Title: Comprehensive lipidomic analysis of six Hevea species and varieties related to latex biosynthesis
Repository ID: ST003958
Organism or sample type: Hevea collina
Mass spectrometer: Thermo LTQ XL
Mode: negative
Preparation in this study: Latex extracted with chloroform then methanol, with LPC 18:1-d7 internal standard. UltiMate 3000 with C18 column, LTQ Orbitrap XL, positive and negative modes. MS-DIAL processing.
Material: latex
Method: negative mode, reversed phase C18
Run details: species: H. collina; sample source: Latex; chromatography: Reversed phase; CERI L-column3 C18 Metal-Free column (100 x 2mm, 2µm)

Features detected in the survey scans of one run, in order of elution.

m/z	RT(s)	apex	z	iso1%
882.2	1258	4.4e3	-	-
685.2	1260	3.3e3	-	-
1122.3	1260	3.1e3	-	-
1001.3	1260	3.0e3	-	-
1146.0	1260	2.4e3	-	-
888.7	1266	2.2e4	1	62
842.7	1266	6.7e3	-	-
956.7	1266	4.6e3	-	-
1072.7	1266	3.8e3	-	-
1262.7	1266	2.0e3	-	-
878.6	1270	1.5e4	-	-
905.7	1270	1.1e4	1	35
637.1	1274	4.7e3	-	-
737.6	1280	4.7e3	-	-
233.2	1283	8.0e3	-	-
485.3	1283	5.7e3	-	-
250.2	1283	3.0e3	-	-
789.2	1285	2.0e4	-	-
1085.7	1285	4.5e3	-	-
870.7	1293	4.7e3	1	43
249.1	1299	1.5e4	-	-
902.7	1303	4.8e3	1	71
593.2	1311	1.3e4	-	-
1146.0	1311	2.6e3	-	-
952.7	1315	5.7e3	-	-
228.6	1315	1.3e3	-	-
713.2	1318	2.4e4	-	-
715.2	1326	3.5e3	-	-
250.2	1326	2.3e3	-	-
517.1	1330	4.3e3	-	-
1077.3	1330	2.2e3	-	-
916.7	1334	1.0e4	-	-
906.7	1336	4.0e3	-	-
543.1	1340	5.3e3	-	-
305.0	1340	2.5e3	-	-
924.7	1343	1.0e4	1	61
941.7	1343	5.0e3	-	-
765.6	1347	4.0e3	-	-
911.7	1350	7.7e3	-	-
728.6	1360	6.5e3	-	-
638.2	1360	2.5e3	-	-
745.6	1361	5.6e3	-	-
682.6	1361	5.1e3	-	-
718.6	1361	4.7e3	-	-
1262.7	1365	2.3e3	-	-
637.1	1368	7.0e3	-	-
852.2	1368	2.8e3	-	-
250.1	1374	2.2e3	-	-
883.7	1378	1.2e4	-	-
917.7	1378	3.1e3	-	-
233.2	1383	5.6e3	-	-
943.7	1386	5.8e3	-	-
882.2	1386	5.7e3	-	-
715.2	1386	3.4e3	-	-
638.1	1386	2.9e3	-	-
926.7	1389	1.3e4	1	55
1146.0	1392	2.5e3	-	-
807.2	1392	2.3e3	-	-
685.2	1394	4.0e3	-	-
1122.3	1394	3.0e3	-	-
501.1	1397	1.2e4	-	-
593.2	1397	1.0e4	-	-
250.2	1401	2.2e3	-	-
295.0	1401	2.0e3	-	-
485.3	1405	5.9e3	-	-
686.2	1405	2.1e3	-	-
925.2	1411	2.5e3	-	-
859.7	1417	7.4e3	-	-
1002.3	1417	2.7e3	-	-
543.1	1419	4.9e3	-	-
1122.3	1419	2.9e3	-	-
642.1	1419	2.3e3	-	-
885.7	1422	1.6e4	1	55
875.7	1422	4.8e3	1	54
928.7	1438	2.1e4	-	-
685.2	1447	4.6e3	-	-
425.1	1447	4.4e3	-	-
1262.7	1447	2.2e3	-	-
790.2	1451	1.6e4	-	-
880.4	1455	2.4e3	-	-
789.2	1464	2.8e4	-	-
1002.3	1464	3.2e3	-	-
486.3	1464	2.0e3	-	-
233.2	1466	6.0e3	-	-
1146.0	1466	2.8e3	-	-
1057.8	1469	4.2e3	-	-
1078.3	1469	2.3e3	-	-
887.7	1473	2.2e4	1	69
877.7	1473	7.8e3	-	-
806.2	1481	7.1e3	1	28
925.2	1481	3.2e3	-	-
638.2	1488	3.6e3	-	-
425.1	1492	3.9e3	-	-
926.2	1502	2.9e3	-	-
981.1	1502	2.3e3	-	-
1059.8	1509	5.5e3	-	-
234.3	1509	1.6e3	-	-
883.2	1512	2.5e3	-	-
1078.3	1520	2.7e3	-	-
249.1	1523	1.8e4	1	14
1146.0	1523	2.7e3	-	-
233.2	1525	6.9e3	-	-
642.1	1527	2.2e3	-	-
485.3	1532	1.1e4	1	31
791.2	1532	5.7e3	-	-
925.2	1536	3.1e3	-	-
250.1	1536	3.1e3	-	-
637.1	1545	6.9e3	-	-
425.1	1547	4.0e3	-	-
543.1	1548	4.6e3	-	-
925.2	1554	3.3e3	-	-
250.1	1561	2.3e3	-	-
638.2	1568	3.3e3	-	-
1001.3	1579	5.4e3	-	-
503.1	1579	1.6e3	-	-
925.2	1585	3.8e3	1	86
790.2	1587	1.5e4	-	-
686.2	1597	1.7e3	-	-
1077.3	1607	3.9e3	-	-
219.8	1607	2.7e3	-	-
713.2	1615	2.5e4	-	-
789.2	1627	3.0e4	-	-
486.3	1627	2.9e3	-	-
233.2	1649	7.2e3	-	-
486.3	1653	4.6e3	-	-
295.0	1653	2.3e3	-	-
791.2	1660	5.1e3	-	-
1122.3	1660	2.8e3	-	-
1078.3	1664	3.7e3	-	-
305.1	1664	2.2e3	-	-
806.2	1668	9.8e3	-	-
715.2	1672	4.8e3	-	-
642.1	1672	2.1e3	-	-
249.1	1681	1.7e4	-	-
880.4	1681	2.6e3	-	-
425.1	1685	5.3e3	-	-
807.2	1685	3.9e3	-	-
261.9	1685	3.0e3	-	-
713.2	1689	2.9e4	-	-
1003.3	1689	2.7e3	-	-
1146.0	1693	2.6e3	-	-
517.1	1697	4.7e3	-	-
686.2	1701	2.7e3	-	-
925.2	1710	6.4e3	-	-
868.2	1710	3.7e3	-	-
1262.7	1710	2.1e3	-	-
233.2	1714	6.2e3	-	-
219.9	1714	2.1e3	-	-
805.2	1722	1.7e4	-	-
790.2	1726	1.8e4	-	-
503.1	1730	3.1e3	-	-
311.2	1730	3.0e3	-	-
263.9	1730	2.9e3	-	-
250.1	1735	2.8e3	-	-
425.1	1739	4.4e3	-	-
807.2	1743	4.1e3	-	-
631.0	1747	3.1e3	-	-
1262.7	1747	2.3e3	-	-
215.2	1751	1.6e3	-	-
249.1	1755	1.7e4	-	-
485.3	1759	1.2e4	-	-
926.2	1764	4.4e3	-	-
594.2	1768	6.9e3	-	-
713.2	1776	3.2e4	-	-
1001.3	1776	8.5e3	-	-
791.2	1780	4.9e3	-	-
881.2	1784	1.7e4	1	66
261.9	1784	3.3e3	-	-
714.2	1788	1.6e4	-	-
944.2	1788	3.6e3	-	-
593.2	1797	1.6e4	-	-
226.9	1805	3.0e3	-	-
1002.3	1809	6.6e3	-	-
1077.3	1809	5.8e3	1	93
925.2	1809	5.5e3	-	-
883.2	1809	4.3e3	-	-
685.2	1813	5.9e3	-	-
1122.3	1813	3.0e3	-	-
233.2	1817	5.8e3	-	-
581.0	1817	3.1e3	-	-
1001.3	1821	8.1e3	-	-
637.1	1821	7.3e3	1	50
305.1	1821	3.0e3	-	-
593.2	1830	1.5e4	-	-
295.1	1830	2.1e3	-	-
425.1	1834	4.7e3	-	-
250.2	1834	2.9e3	-	-
729.2	1838	3.4e3	-	-
789.2	1854	3.3e4	-	-
501.1	1854	1.2e4	-	-
642.1	1859	2.7e3	-	-
1146.0	1859	2.0e3	-	-
880.4	1866	2.0e3	-	-
306.9	1871	2.9e3	-	-
713.2	1872	7.5e3	-	-
791.2	1874	4.6e3	-	-
1190.6	1879	2.7e3	-	-
384.9	1881	3.3e3	-	-
1262.7	1884	1.9e3	-	-
880.4	1886	1.9e3	-	-
